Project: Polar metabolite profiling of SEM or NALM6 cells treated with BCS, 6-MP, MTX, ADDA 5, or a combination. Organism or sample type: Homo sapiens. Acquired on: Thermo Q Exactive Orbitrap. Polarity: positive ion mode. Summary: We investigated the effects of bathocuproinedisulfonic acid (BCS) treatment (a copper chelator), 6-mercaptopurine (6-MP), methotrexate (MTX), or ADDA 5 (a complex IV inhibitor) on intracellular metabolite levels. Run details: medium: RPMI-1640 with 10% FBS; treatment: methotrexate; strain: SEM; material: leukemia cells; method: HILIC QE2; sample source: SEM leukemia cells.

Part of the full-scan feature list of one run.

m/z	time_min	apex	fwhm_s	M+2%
296.131	2.49	6.4e5	9	-
295.092	2.49	6.1e5	9	-
460.203	2.49	6.0e5	12	-
87.399	2.49	5.7e5	9	-
158.154	2.49	5.6e5	13	-
813.681	2.49	5.2e5	13	-
120.066	2.49	5.1e5	22	-
213.087	2.49	4.8e5	10	-
211.045	2.49	4.7e5	12	-
340.144	2.49	4.6e5	7	-
720.552	2.49	4.6e5	12	-
150.079	2.49	4.5e5	12	-
283.029	2.49	4.1e5	7	-
663.452	2.49	4.0e5	30	-
90.066	2.49	4.0e5	10	-
285.094	2.49	3.9e5	30	-
800.613	2.49	3.8e5	10	-
104.071	2.49	3.7e5	27	-
159.055	2.49	3.7e5	12	-
217.108	2.49	3.6e5	9	-
253.104	2.49	3.6e5	25	-
226.082	2.49	3.4e5	9	-
300.071	2.49	3.4e5	7	-
214.108	2.49	3.3e5	15	-
716.557	2.49	3.2e5	7	-
87.623	2.49	3.2e5	15	-
131.060	2.49	3.1e5	10	-
780.587	2.49	3.0e5	30	-
380.167	2.49	3.0e5	7	-
227.103	2.49	2.5e5	21	-
176.082	2.49	2.5e5	10	-
169.097	2.51	1.5e6	10	-
351.081	2.51	1.3e6	27	-
388.056	2.51	6.3e5	13	-
119.060	2.51	6.2e5	15	-
208.108	2.51	5.2e5	12	-
337.102	2.51	4.9e5	10	-
168.065	2.51	4.8e5	4	-
271.055	2.51	4.6e5	7	-
151.050	2.51	2.4e5	28	-
221.056	2.51	2.4e5	18	-
179.082	2.51	2.3e5	21	-
150.128	2.51	2.2e5	35	-
194.081	2.51	2.2e5	12	-
115.050	2.54	1.7e6	10	-
75.055	2.54	5.5e5	4	-
99.079	2.56	1.6e6	13	-
138.091	2.56	2.6e5	15	-
176.106	2.56	1.4e5	21	-
125.094	2.59	2.2e5	22	-
167.078	2.61	5.0e5	12	-
126.074	2.64	1.3e5	30	-
196.119	2.66	1.6e6	107	-
135.080	2.66	2.5e5	84	-
168.079	2.66	1.9e5	12	-
124.082	2.69	1.6e6	24	-
98.047	2.69	6.6e5	7	-
89.060	2.69	4.4e5	10	-
195.135	2.69	2.0e5	24	-
133.061	2.69	1.5e5	10	-
420.318	2.69	1.4e5	13	-
203.104	2.69	1.4e5	9	-
229.070	2.71	2.0e5	15	-
197.092	2.74	1.2e6	52	-
170.045	2.74	1.2e6	15	-
188.055	2.74	9.1e5	10	-
283.092	2.74	4.7e5	18	-
130.086	2.74	4.1e5	10	-
298.096	2.74	3.0e5	15	-
157.072	2.74	1.6e5	12	-
127.061	2.74	1.4e5	15	-
154.134	2.74	1.4e5	19	-
251.102	2.76	7.8e5	16	-
775.601	2.76	1.3e5	16	-
124.097	2.79	1.9e5	40	-
124.101	2.79	1.6e5	22	-
124.063	2.81	3.6e5	9	-
121.076	2.86	8.5e5	12	-
337.102	2.86	4.6e5	9	-
225.087	2.86	4.2e5	21	-
299.087	2.86	2.7e5	19	-
97.040	2.86	2.1e5	84	-
268.129	2.86	2.0e5	37	-
256.263	2.86	1.8e5	27	-
199.108	2.86	1.8e5	7	-
150.027	2.86	1.8e5	231	-
257.096	2.86	1.7e5	16	-
126.087	2.89	1.9e5	31	-
248.114	2.89	1.3e5	13	-
170.096	2.91	1.7e5	27	-
88.021	2.91	1.6e5	37	-
195.123	2.94	7.5e5	18	-
244.190	2.94	4.6e5	7	-
220.072	2.94	2.6e5	18	-
104.071	2.94	2.1e5	7	-
187.098	2.94	1.3e5	21	-
102.055	2.96	1.5e6	10	-
201.087	2.96	1.2e6	9	-
188.093	2.96	5.1e5	101	-
189.113	2.96	3.6e5	30	-
179.027	2.96	2.7e5	7	-
120.048	2.96	2.4e5	19	-
179.112	2.96	2.3e5	87	-
208.155	2.96	2.2e5	39	-
245.151	2.96	1.9e5	13	-
163.061	2.96	1.3e5	15	-
139.070	2.96	1.3e5	34	-
212.055	2.98	1.6e6	30	-
256.092	2.98	1.3e6	21	-
227.066	2.98	1.1e6	30	-
124.051	2.98	9.9e5	10	-
89.071	2.98	4.5e5	44	-
269.076	2.98	2.8e5	22	-
196.060	2.98	2.6e5	21	-
278.074	2.98	2.5e5	18	-
278.113	2.98	2.4e5	31	-
190.061	2.98	2.2e5	15	-
157.108	2.98	1.7e5	33	-
248.077	2.98	1.7e5	15	-
680.478	2.98	1.6e5	12	-
116.071	2.98	1.6e5	12	-
98.068	3.01	3.5e5	24	-
71.060	3.01	2.1e5	152	-
109.063	3.01	1.6e5	31	-
133.061	3.01	1.6e5	13	-
100.087	3.03	1.2e6	19	-
114.066	3.03	1.0e6	43	-
84.056	3.03	8.9e5	35	-
102.074	3.03	6.8e5	7	-
141.085	3.03	6.3e5	31	-
99.068	3.03	5.3e5	16	-
108.056	3.03	4.8e5	18	-
355.063	3.03	3.9e5	18	-
136.051	3.03	3.2e5	56	-
105.045	3.03	2.5e5	19	-
238.130	3.03	2.4e5	30	-
191.129	3.03	2.0e5	15	-
80.021	3.03	1.9e5	19	-
227.114	3.03	1.9e5	24	-
261.146	3.03	1.7e5	21	-
259.130	3.03	1.7e5	9	-
265.140	3.03	1.6e5	13	-
129.075	3.08	3.3e5	12	-
81.017	3.11	1.3e6	22	-
243.097	3.11	1.1e6	12	-
271.092	3.11	9.4e5	16	-
86.084	3.11	9.4e5	10	-
304.299	3.11	7.4e5	16	-
341.043	3.11	6.9e5	10	-
280.136	3.11	5.4e5	24	-
306.081	3.11	4.8e5	10	-
200.055	3.11	4.6e5	15	-
214.071	3.11	4.4e5	19	-
316.065	3.11	3.6e5	18	-
363.025	3.11	3.2e5	12	-
355.005	3.11	2.8e5	21	-
194.045	3.11	2.7e5	16	-
216.087	3.11	2.4e5	12	-
289.055	3.11	2.3e5	13	-
70.065	3.11	2.0e5	19	-
202.180	3.11	1.9e5	12	-
267.097	3.11	1.6e5	18	-
763.595	3.11	1.6e5	13	-
237.087	3.11	1.6e5	16	-
162.103	3.11	1.5e5	9	-
396.085	3.13	1.6e6	9	-
119.081	3.13	1.5e6	12	-
115.050	3.13	1.4e6	12	-
76.039	3.13	1.4e6	15	-
417.020	3.13	1.3e6	15	-
87.055	3.13	1.3e6	19	-
82.053	3.13	1.2e6	19	-
340.113	3.13	1.0e6	22	-
789.617	3.13	1.0e6	9	-
99.092	3.13	9.7e5	19	-
158.092	3.13	9.5e5	25	-
554.106	3.13	8.1e5	6	-
232.081	3.13	7.0e5	19	-
156.065	3.13	6.3e5	15	-
190.097	3.13	4.6e5	19	-
323.032	3.13	4.3e5	7	-
253.104	3.13	3.5e5	22	-
547.059	3.13	3.4e5	40	-
327.118	3.13	3.0e5	15	-
297.107	3.13	2.9e5	28	-
180.113	3.13	2.6e5	18	-
86.073	3.13	2.5e5	22	-
84.509	3.13	2.5e5	12	-
246.170	3.13	2.4e5	24	-
377.166	3.13	2.2e5	25	-
307.038	3.13	2.2e5	13	-
257.113	3.13	2.0e5	28	-
524.097	3.13	2.0e5	37	-
112.039	3.13	1.9e5	31	-
211.071	3.13	1.9e5	35	-
214.090	3.13	1.9e5	27	-
244.081	3.13	1.8e5	19	-
335.085	3.13	1.7e5	10	-
444.379	3.13	1.7e5	13	-
203.175	3.13	1.4e5	10	-
